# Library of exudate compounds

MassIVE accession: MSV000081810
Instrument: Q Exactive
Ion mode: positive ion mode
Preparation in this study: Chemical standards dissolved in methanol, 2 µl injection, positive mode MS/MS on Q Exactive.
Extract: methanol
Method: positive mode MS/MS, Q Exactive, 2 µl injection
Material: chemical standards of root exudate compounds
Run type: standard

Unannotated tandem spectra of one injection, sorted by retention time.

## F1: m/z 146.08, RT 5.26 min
m/z (Th)	height
123.9650	10000
86.0610	6343
146.0817	3396
121.9668	3298
64.9284	1124
68.0504	940
105.9543	611
122.9702	486
62.9301	435
128.0714	384

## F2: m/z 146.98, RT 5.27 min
m/z (Th)	height
123.9650	10000
86.0610	4348
64.9283	1158
105.9544	751
68.0504	673
146.9807	507
87.0644	176
128.0712	142
122.9703	141
82.9389	117

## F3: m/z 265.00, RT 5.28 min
m/z (Th)	height
241.9882	10000
223.9775	4688
256.0038	3273
237.9938	229
196.9668	199
251.9830	106

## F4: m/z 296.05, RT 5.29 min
m/z (Th)	height
184.0198	10000
240.0825	6270
250.9887	6270
269.0353	4214
88.0764	933
241.9897	580
59.0502	486
223.9780	462
136.1203	435
256.1391	431

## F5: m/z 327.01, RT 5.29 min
m/z (Th)	height
98.9849	10000
174.9928	5396
251.0008	2524
327.0087	350

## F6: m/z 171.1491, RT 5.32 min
m/z (Th)	height
171.1498	10000
89.0718	5117
72.0454	2150
83.0865	464
55.0553	91
154.0874	84
111.0558	81
90.0751	65
101.0607	61
114.9611	60

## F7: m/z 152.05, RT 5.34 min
m/z (Th)	height
152.0478	10000
59.0740	1332
58.0662	1057
89.0608	460
111.0671	298
93.0709	99

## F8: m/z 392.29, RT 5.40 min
m/z (Th)	height
149.0240	10000
167.0345	3057
71.0866	2115
150.0273	1970
57.0710	1098
168.0379	518
141.1142	422
72.0898	321
374.1206	318
113.1333	311

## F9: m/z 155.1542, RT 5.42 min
m/z (Th)	height
155.1552	10000
95.0613	7124
73.0771	1726
149.9730	513
131.9622	443
109.1021	260
150.9701	246
96.0645	221
67.0555	188
85.0770	179

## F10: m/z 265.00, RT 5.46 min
m/z (Th)	height
241.9884	10000
223.9777	4314
256.0041	3241
219.1762	123
196.9664	119
237.9936	118

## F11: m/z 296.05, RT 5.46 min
m/z (Th)	height
184.0199	10000
250.9891	7578
240.0824	6108
269.0358	4507
88.0767	1980
59.0503	859
212.8661	594
117.0915	517
103.0756	462
98.1173	459

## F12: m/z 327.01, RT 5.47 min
m/z (Th)	height
98.9851	10000
174.9930	6025
251.0012	2394
327.0095	254
59.0504	113

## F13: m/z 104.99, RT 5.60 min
m/z (Th)	height
58.0663	10000
60.0819	1011
89.0843	930
88.0766	676
62.9303	650
59.0056	535

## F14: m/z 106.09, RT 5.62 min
m/z (Th)	height
106.0871	10000
58.0663	8340
88.0765	1277
89.0846	1168
71.8884	120

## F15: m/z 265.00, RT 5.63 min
m/z (Th)	height
241.9883	10000
223.9777	4254
256.0041	3141
237.9942	141
196.9659	114
251.9836	109

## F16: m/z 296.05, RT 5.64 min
m/z (Th)	height
184.0199	10000
240.0826	6797
250.9892	6304
269.0358	2874
88.0765	2345
134.1114	723
59.0503	677
223.9776	636
241.9877	428
95.0876	399

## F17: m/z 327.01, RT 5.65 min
m/z (Th)	height
98.9850	10000
174.9928	5874
251.0009	2573
327.0086	349
251.0257	123

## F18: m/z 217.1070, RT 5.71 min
m/z (Th)	height
217.1067	10000
173.0814	4719
155.0708	4272
111.0449	2064
144.0661	1550
89.0606	857
129.0553	627
199.0969	335
146.1121	260
174.0850	208

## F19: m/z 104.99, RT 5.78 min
m/z (Th)	height
58.0663	10000
89.0845	1259
60.0818	902
88.0764	865
62.9302	702

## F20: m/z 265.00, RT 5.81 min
m/z (Th)	height
241.9882	10000
223.9775	4024
256.0039	3182
237.9937	257
100.0767	155

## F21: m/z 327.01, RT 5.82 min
m/z (Th)	height
98.9850	10000
174.9928	5176
251.0009	2181
327.0084	280

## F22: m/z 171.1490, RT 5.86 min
m/z (Th)	height
171.1498	10000
89.0718	4414
72.0454	2048
83.0865	520
114.0919	220
55.0554	199
126.0917	188
154.0870	108
90.0752	68
125.1080	66

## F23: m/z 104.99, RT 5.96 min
m/z (Th)	height
58.0662	10000
88.0767	1197
89.0842	1077
64.9282	914
60.0818	878
69.0643	675
62.9304	672
82.9257	639

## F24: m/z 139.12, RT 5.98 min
m/z (Th)	height
139.1235	10000
113.0464	2446
116.9866	1088
134.9971	880
74.0976	746
70.0410	662
98.9764	656
112.0626	603
98.0354	424
123.0310	298

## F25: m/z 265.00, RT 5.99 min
m/z (Th)	height
241.9883	10000
223.9777	4293
256.0040	3035
196.9664	119

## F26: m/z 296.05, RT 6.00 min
m/z (Th)	height
184.0200	10000
250.9887	5342
240.0831	5288
269.0353	2937
88.0769	1658
223.9763	491
122.9240	457
278.2532	426
102.0422	408
85.0898	368

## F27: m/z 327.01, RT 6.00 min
m/z (Th)	height
98.9851	10000
174.9929	5708
251.0009	2399
327.0096	291

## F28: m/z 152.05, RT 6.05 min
m/z (Th)	height
152.0479	10000
59.0741	1591
58.0663	1127
89.0609	639
111.0674	348
59.0504	93
129.9329	75
89.0921	72

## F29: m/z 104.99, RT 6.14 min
m/z (Th)	height
58.0663	10000
60.0819	1296
89.0845	946
62.9300	806

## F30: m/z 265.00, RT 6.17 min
m/z (Th)	height
241.9883	10000
223.9778	4040
256.0041	3136
237.9933	165
100.0767	144
223.9996	138
88.0766	119
196.9674	116
132.1027	115

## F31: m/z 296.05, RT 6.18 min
m/z (Th)	height
184.0198	10000
240.0825	4558
250.9884	4092
269.0360	2534
88.0768	2090
59.0503	400
243.2866	364
89.9036	334
217.1971	325

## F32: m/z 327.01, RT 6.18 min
m/z (Th)	height
98.9851	10000
174.9929	5264
251.0009	2045
327.0082	293
116.9955	131

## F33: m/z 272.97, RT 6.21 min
m/z (Th)	height
272.9708	10000
203.0325	1080
212.8701	217
75.9162	166
252.9540	158
95.9918	134

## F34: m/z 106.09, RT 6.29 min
m/z (Th)	height
106.0871	10000
58.0663	7339
89.0847	1024
88.0765	872
89.0898	140
59.0698	135
88.0230	125
62.0612	125
96.8599	103
93.9288	103

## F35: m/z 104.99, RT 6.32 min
m/z (Th)	height
58.0663	10000
89.0846	1158
60.0819	1038
88.0769	614
97.9748	573
85.0465	471
89.9773	450

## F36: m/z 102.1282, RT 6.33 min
m/z (Th)	height
102.1286	10000
74.0975	1310
58.0662	388
74.0611	308
72.0818	210
60.0455	81

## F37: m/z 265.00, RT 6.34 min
m/z (Th)	height
241.9883	10000
223.9776	4340
256.0042	3419
237.9946	363
196.9664	327
100.0765	143
223.9999	140
132.1022	113
121.0975	112
88.0767	110

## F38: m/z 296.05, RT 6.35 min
m/z (Th)	height
184.0198	10000
240.0828	4924
250.9890	4397
269.0352	1857
88.0767	1854
59.0504	673
87.0450	508
77.9355	429
101.0605	422
212.8763	385

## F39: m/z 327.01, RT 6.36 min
m/z (Th)	height
98.9850	10000
174.9928	5493
251.0011	2209
327.0080	283
116.9952	148

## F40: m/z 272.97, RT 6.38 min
m/z (Th)	height
272.9707	10000
203.0328	1108
155.9890	166
142.0479	130
214.0861	125
111.9914	124
198.0144	123
82.9486	116

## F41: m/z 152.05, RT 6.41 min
m/z (Th)	height
152.0479	10000
59.0741	1542
58.0663	1088
89.0605	552
111.0675	354
59.0502	162
129.9329	144
114.1136	87
58.0228	70

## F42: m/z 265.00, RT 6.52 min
m/z (Th)	height
241.9884	10000
223.9778	4730
256.0041	3272
88.0767	185
219.1748	136
196.9668	128
100.0767	122
237.9929	101

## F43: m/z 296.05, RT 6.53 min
m/z (Th)	height
184.0200	10000
240.0824	5576
250.9894	3523
269.0355	2866
88.0766	1610
59.0503	634
96.0745	447
89.9690	425
100.9671	405
99.9309	402

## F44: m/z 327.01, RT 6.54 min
m/z (Th)	height
98.9850	10000
174.9928	5420
251.0013	1787
327.0091	275

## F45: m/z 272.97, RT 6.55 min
m/z (Th)	height
272.9709	10000
203.0331	1149
183.9951	196
149.8756	143
74.0236	131

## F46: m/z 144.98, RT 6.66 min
m/z (Th)	height
121.9669	10000
88.1068	3284
62.0612	1715
62.9302	842
103.9565	756
144.9829	430
87.1005	346
83.0865	301
100.0515	300
55.0553	238

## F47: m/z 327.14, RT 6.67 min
m/z (Th)	height
59.0615	10000
98.9850	2074
174.9929	1387
251.0011	518
137.0464	361
60.0566	267
60.0648	112

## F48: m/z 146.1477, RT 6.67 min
m/z (Th)	height
88.1068	10000
146.1480	2661
123.9650	2546
89.1101	384
121.9668	302
64.9284	192
105.9545	161

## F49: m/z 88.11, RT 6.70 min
m/z (Th)	height
88.1068	10000
70.0662	4017
72.0454	920
56.0506	831
72.0818	346
70.0410	249
57.0568	142
71.0696	128

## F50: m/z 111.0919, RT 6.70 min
m/z (Th)	height
111.0925	10000
95.0613	2197
70.0662	1233
70.0410	252
69.0709	242
94.0660	55
68.0508	51

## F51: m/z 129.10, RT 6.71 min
m/z (Th)	height
87.0675	10000
129.1029	3079
70.0410	1157
88.0766	967
70.0662	762
111.0924	434
59.0616	309
112.0764	256
88.0709	206
58.0662	157

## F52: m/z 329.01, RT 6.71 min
m/z (Th)	height
59.0615	10000
98.9851	8486
174.9929	3699
60.0566	2642
60.0649	1731
176.9895	1630
252.9978	1447
251.0011	903
137.0467	179
329.0065	140

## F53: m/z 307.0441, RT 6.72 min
m/z (Th)	height
307.0449	10000
219.1752	9961
175.0025	3762
220.1785	2725
88.0767	1359
219.1536	394
73.0658	390

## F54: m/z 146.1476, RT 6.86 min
m/z (Th)	height
88.1068	10000
146.1479	2566
123.9649	2263
89.1101	366
121.9670	243
64.9283	130

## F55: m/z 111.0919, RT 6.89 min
m/z (Th)	height
111.0924	10000
95.0612	3972
70.0662	1237
70.0410	169
69.0709	83

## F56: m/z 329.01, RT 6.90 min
m/z (Th)	height
98.9850	10000
59.0615	6514
174.9928	4585
60.0566	2600
176.9895	1991
252.9980	1604
60.0649	982
251.0001	884
329.0052	423
247.0037	136

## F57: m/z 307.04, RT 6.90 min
m/z (Th)	height
219.1751	10000
307.0443	9893
220.1789	2886
175.0023	2673
88.0768	981
73.0658	451
259.1174	339
137.1167	312
235.2775	269
140.0520	224

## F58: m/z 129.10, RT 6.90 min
m/z (Th)	height
87.0674	10000
129.1028	2913
70.0410	1102
88.0766	901
70.0662	832
111.0926	435
59.0615	231
58.0664	226
112.0876	186
112.0763	173

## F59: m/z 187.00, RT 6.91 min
m/z (Th)	height
104.9931	10000
88.0224	7570
83.0865	978
105.0487	407
142.0688	335
169.1341	148
105.9963	135

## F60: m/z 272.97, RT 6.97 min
m/z (Th)	height
272.9706	10000
203.0332	3647
107.9674	722
104.9930	657
212.0693	553
122.9302	373
87.9867	369
54.0359	366
99.0285	350

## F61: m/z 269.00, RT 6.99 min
m/z (Th)	height
137.0463	10000
104.9931	4836
186.9961	2258
138.0505	228
229.9252	196
227.9259	130

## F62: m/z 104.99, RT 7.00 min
m/z (Th)	height
60.0818	10000
88.1067	9161
58.0662	8329
87.1005	8188
89.0908	7308
88.0764	1103
89.0852	1072
70.0662	1031
70.0739	901
86.0942	880

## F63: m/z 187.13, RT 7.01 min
m/z (Th)	height
104.9930	10000
187.1268	4033
88.0224	2908
83.0866	311
105.9964	220
105.0488	165
142.0692	146

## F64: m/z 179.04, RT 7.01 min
m/z (Th)	height
138.9932	10000
88.0225	930
120.9820	560
162.0095	183
73.0291	131
139.9962	108

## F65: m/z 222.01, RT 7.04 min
m/z (Th)	height
158.0130	10000
98.9762	8509
116.9866	7144
140.0024	5796
134.9969	5023
180.9793	3792
198.9899	2433
149.0240	1376
176.0237	1152
177.0551	1060

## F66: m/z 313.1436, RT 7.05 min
m/z (Th)	height
91.0551	10000
149.0239	5635
272.9702	1273
92.0584	437
205.0866	377
107.9676	338
289.9507	290
181.0103	277
150.0274	228

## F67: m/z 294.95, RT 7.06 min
m/z (Th)	height
294.9528	10000
184.0201	1503
240.0825	1058
203.0923	392
212.8856	274
101.0608	267
77.1098	201
68.0572	191
123.8360	190

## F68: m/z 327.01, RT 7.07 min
m/z (Th)	height
98.9850	10000
174.9928	7017
251.0008	2930
59.0615	1268
327.0084	540
107.9677	148
104.9934	117

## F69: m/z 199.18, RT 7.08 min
m/z (Th)	height
175.9858	10000
199.1813	4922
74.0974	4424
157.9753	3318
116.9727	1433
100.0765	1219
131.9961	1096
116.9860	581
176.9888	573
98.9762	555

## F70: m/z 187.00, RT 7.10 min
m/z (Th)	height
104.9931	10000
88.0224	2335
83.0864	260
142.0689	178
105.9965	145
105.0488	111

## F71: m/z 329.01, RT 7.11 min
m/z (Th)	height
98.9850	10000
174.9927	3965
176.9898	1952
104.9929	1669
247.0049	1559
252.9977	1532
251.0004	656
329.0055	320
116.9956	298
252.0041	103

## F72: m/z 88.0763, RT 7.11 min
m/z (Th)	height
88.0766	10000
70.0662	2415
72.0818	1205
72.0454	657

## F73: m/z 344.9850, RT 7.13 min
m/z (Th)	height
262.9824	10000
104.9930	6846
344.9853	1611
263.9854	417
198.9897	152
180.9792	121
287.0667	106

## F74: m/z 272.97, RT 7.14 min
m/z (Th)	height
272.9704	10000
203.0338	3267
107.9677	1653
104.9930	1431
186.9956	451
231.9198	427
191.2278	389
143.9921	366
110.1320	332
165.8338	315

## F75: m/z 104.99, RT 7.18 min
m/z (Th)	height
58.0662	10000
88.0765	2515
70.0661	1722
89.0845	1189
90.9464	1129
80.0023	916
66.8918	901

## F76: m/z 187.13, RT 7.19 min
m/z (Th)	height
104.9930	10000
187.1268	3076
88.0224	2439
83.0864	311
105.9965	263
105.0488	129
130.9390	122
142.0691	111

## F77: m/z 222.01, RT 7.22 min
m/z (Th)	height
158.0131	10000
116.9867	7861
98.9762	7593
140.0025	5576
134.9972	5269
180.9792	2646
198.9900	2622
149.0238	1492
176.0238	1207
177.0554	898

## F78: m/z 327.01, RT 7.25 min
m/z (Th)	height
98.9850	10000
174.9928	6934
251.0010	2949
327.0079	360
59.0615	348
104.9932	298
107.9677	179

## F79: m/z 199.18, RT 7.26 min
m/z (Th)	height
175.9859	10000
74.0975	4314
199.1814	4221
157.9753	3396
116.9727	1866
100.0765	1311
131.9960	1143
116.9864	729
98.9761	699
134.9969	656

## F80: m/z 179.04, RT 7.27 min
m/z (Th)	height
138.9933	10000
88.0225	1650
120.9833	630
162.0090	305
59.0502	136
73.0293	114

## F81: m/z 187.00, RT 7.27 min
m/z (Th)	height
104.9931	10000
88.0225	2517
83.0865	351
105.9966	171
142.0689	136

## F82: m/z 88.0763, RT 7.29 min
m/z (Th)	height
88.0766	10000
70.0662	2458
72.0818	1351
72.0454	610

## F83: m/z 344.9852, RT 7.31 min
m/z (Th)	height
262.9824	10000
104.9931	6792
344.9854	1381
263.9852	464
180.9793	146
327.2029	101

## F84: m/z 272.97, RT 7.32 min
m/z (Th)	height
272.9708	10000
107.9679	2585
104.9931	2349
203.0330	1906
202.0283	365
58.9981	303

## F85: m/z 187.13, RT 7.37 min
m/z (Th)	height
104.9931	10000
187.1269	3682
88.0224	2815
83.0865	297
105.9966	216
142.0692	132

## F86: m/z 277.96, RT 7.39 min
m/z (Th)	height
104.9931	10000
149.0238	3887
157.0500	2010
107.9676	1610
57.0709	432
203.0920	159
158.0536	149
277.9599	131
195.9535	107

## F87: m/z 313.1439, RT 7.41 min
m/z (Th)	height
91.0551	10000
149.0239	4763
272.9707	1061
92.0583	497
150.0273	326
205.0869	305
289.9515	304
107.9678	289
307.9589	108

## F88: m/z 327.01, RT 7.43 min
m/z (Th)	height
98.9850	10000
174.9929	6826
251.0009	3159
327.0081	443
104.9932	339
107.9674	190
59.0614	147

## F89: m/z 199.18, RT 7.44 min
m/z (Th)	height
175.9858	10000
199.1813	4045
74.0974	3650
157.9752	3115
116.9728	1438
100.0765	1169
131.9961	892
116.9863	791
98.9761	743
134.9971	656

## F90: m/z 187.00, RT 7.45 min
m/z (Th)	height
104.9931	10000
88.0225	3167
83.0865	291
142.0688	157
105.9965	154

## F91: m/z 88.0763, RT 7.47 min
m/z (Th)	height
88.0766	10000
70.0662	2357
72.0818	1372
72.0455	683

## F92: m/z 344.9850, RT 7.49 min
m/z (Th)	height
262.9822	10000
104.9931	6421
344.9852	1642
263.9858	410
180.9793	206
59.0613	127
107.9673	122
212.8719	119
327.2010	116
277.9582	107

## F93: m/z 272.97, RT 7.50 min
m/z (Th)	height
272.9705	10000
203.0328	1984
107.9677	1372
104.9929	469
234.7976	410
119.8323	371
112.9243	366

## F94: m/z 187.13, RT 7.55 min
m/z (Th)	height
104.9931	10000
187.1270	4233
88.0225	3230
83.0865	334
105.9965	217
142.0692	174
105.0489	171

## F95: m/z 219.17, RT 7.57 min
m/z (Th)	height
161.1222	10000
205.1593	8201
203.1433	2691
135.0037	1657
160.8264	1234
136.9408	1155
51.9444	999
62.0859	986

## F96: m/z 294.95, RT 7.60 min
m/z (Th)	height
294.9526	10000
184.0205	2108
240.0826	1019
157.0501	433
203.0912	354
128.9540	268
221.0817	244
212.8674	229
58.9628	181

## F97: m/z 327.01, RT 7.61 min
m/z (Th)	height
98.9850	10000
174.9929	7485
251.0012	2905
327.0086	340
59.0615	182
107.9676	167
175.9962	133
116.9957	122
104.9929	119

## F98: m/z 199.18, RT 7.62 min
m/z (Th)	height
175.9859	10000
74.0975	4255
199.1812	4216
157.9753	3406
100.0765	1388
116.9727	1370
131.9959	1255
116.9863	870
98.9762	822
134.9972	796

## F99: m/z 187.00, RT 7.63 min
m/z (Th)	height
104.9931	10000
88.0225	3501
83.0865	408
142.0689	229

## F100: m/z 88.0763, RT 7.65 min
m/z (Th)	height
88.0766	10000
70.0662	2391
72.0818	1553
72.0455	633
